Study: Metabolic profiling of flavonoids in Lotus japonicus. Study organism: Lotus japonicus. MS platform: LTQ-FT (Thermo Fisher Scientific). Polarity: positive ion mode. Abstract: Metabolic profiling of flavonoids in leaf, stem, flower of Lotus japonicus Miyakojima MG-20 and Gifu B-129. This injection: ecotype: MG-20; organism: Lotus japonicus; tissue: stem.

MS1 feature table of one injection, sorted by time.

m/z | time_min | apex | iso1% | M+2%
295.268 | 23.12 | 8.4e4 | 11 | -
261.132 | 23.16 | 4.3e4 | - | -
469.356 | 23.21 | 1.2e5 | 32 | 4
295.268 | 23.21 | 8.2e4 | - | -
261.132 | 23.34 | 4.5e4 | - | -
250.210 | 23.39 | 3.9e4 | - | -
267.237 | 23.39 | 2.8e4 | - | -
256.176 | 23.40 | 2.6e4 | - | -
284.208 | 23.42 | 1.1e5 | - | -
416.154 | 23.43 | 8.8e4 | 16 | -
411.199 | 23.45 | 1.1e5 | 16 | -
295.268 | 23.48 | 7.7e4 | 7 | -
399.167 | 23.50 | 7.4e4 | 20 | -
250.210 | 23.50 | 4.2e4 | - | -
596.258 | 23.51 | 1.0e5 | 25 | -
601.213 | 23.51 | 7.8e4 | 26 | -
305.158 | 23.53 | 5.0e4 | - | -
300.203 | 23.54 | 5.1e4 | - | -
283.176 | 23.54 | 2.0e4 | - | -
267.237 | 23.57 | 3.2e4 | - | -
301.206 | 23.64 | 4.8e4 | - | -
250.210 | 23.64 | 3.7e4 | - | -
300.198 | 23.65 | 2.2e4 | - | -
301.206 | 23.72 | 7.9e4 | - | -
252.218 | 23.73 | 7.2e4 | - | -
295.268 | 23.78 | 5.8e4 | - | -
306.162 | 23.78 | 5.8e4 | - | -
441.210 | 23.81 | 2.2e4 | - | -
301.206 | 23.84 | 1.0e5 | - | -
306.162 | 23.87 | 6.5e4 | - | -
284.180 | 23.87 | 3.7e4 | - | -
252.218 | 23.90 | 6.7e4 | - | -
305.154 | 23.93 | 2.9e4 | - | -
321.132 | 23.93 | 2.5e4 | - | -
252.218 | 23.96 | 5.8e4 | - | -
811.923 | 24.07 | 2.1e4 | - | -
252.218 | 24.09 | 6.6e4 | - | -
375.094 | 24.12 | 3.0e4 | - | -
250.210 | 24.13 | 3.8e4 | - | -
438.108 | 24.13 | 1.9e4 | - | -
284.208 | 24.16 | 5.5e4 | - | -
252.218 | 24.18 | 7.2e4 | - | -
568.299 | 24.24 | 2.8e4 | 30 | -
252.218 | 24.26 | 8.1e4 | - | -
295.268 | 24.29 | 6.8e4 | - | -
284.208 | 24.31 | 7.4e4 | - | -
267.237 | 24.31 | 2.9e4 | - | -
540.615 | 24.35 | 1.9e4 | - | -
284.208 | 24.38 | 7.3e4 | - | -
413.143 | 24.40 | 7.1e4 | 15 | -
483.209 | 24.43 | 3.0e4 | 19 | -
250.210 | 24.45 | 4.4e4 | - | -
252.218 | 24.46 | 9.4e4 | - | -
256.176 | 24.51 | 2.0e4 | - | -
405.105 | 24.62 | 2.3e4 | - | -
376.034 | 24.62 | 2.0e4 | 23 | -
543.221 | 24.64 | 3.6e4 | 21 | -
250.210 | 24.67 | 4.4e4 | - | -
461.158 | 24.68 | 1.0e5 | 20 | -
305.158 | 24.68 | 8.7e4 | - | -
638.223 | 24.68 | 4.1e4 | 32 | -
637.228 | 24.68 | 3.9e4 | - | -
283.176 | 24.68 | 3.7e4 | - | -
503.169 | 24.70 | 2.1e4 | - | -
411.251 | 24.72 | 1.2e5 | 25 | -
284.208 | 24.72 | 7.0e4 | - | -
420.124 | 24.72 | 2.2e4 | - | -
399.215 | 24.72 | 1.9e4 | - | -
311.606 | 24.73 | 6.3e4 | 20 | -
311.608 | 24.73 | 4.8e4 | 27 | -
261.132 | 24.73 | 4.3e4 | 10 | -
725.245 | 24.73 | 3.1e4 | 30 | -
311.604 | 24.75 | 2.1e4 | - | -
522.062 | 24.75 | 2.0e4 | - | -
256.177 | 24.75 | 2.0e4 | - | -
441.103 | 24.76 | 1.0e5 | 21 | -
550.206 | 24.76 | 5.9e4 | 25 | -
296.600 | 24.76 | 2.2e4 | 35 | -
859.218 | 24.76 | 1.9e4 | 42 | -
436.147 | 24.78 | 9.8e4 | 18 | -
306.075 | 24.78 | 2.5e4 | - | -
378.031 | 24.78 | 2.1e4 | - | -
305.158 | 24.79 | 8.4e4 | - | -
296.601 | 24.79 | 2.6e4 | 26 | -
272.193 | 24.81 | 4.5e4 | - | -
296.602 | 24.81 | 2.3e4 | 28 | -
651.244 | 24.81 | 2.3e4 | - | -
389.110 | 24.86 | 1.1e5 | 17 | -
284.208 | 24.86 | 7.3e4 | - | -
492.050 | 24.86 | 4.0e4 | 22 | 54
353.088 | 24.86 | 2.4e4 | 16 | -
411.092 | 24.87 | 7.7e4 | 15 | -
295.269 | 24.87 | 6.9e4 | 8 | -
250.210 | 24.87 | 4.1e4 | - | -
261.132 | 24.90 | 3.4e4 | - | -
252.218 | 24.95 | 8.8e4 | - | -
284.208 | 24.95 | 6.5e4 | - | -
261.132 | 24.95 | 3.3e4 | 15 | -
505.363 | 24.97 | 4.0e4 | - | -
363.141 | 24.97 | 2.5e4 | - | -
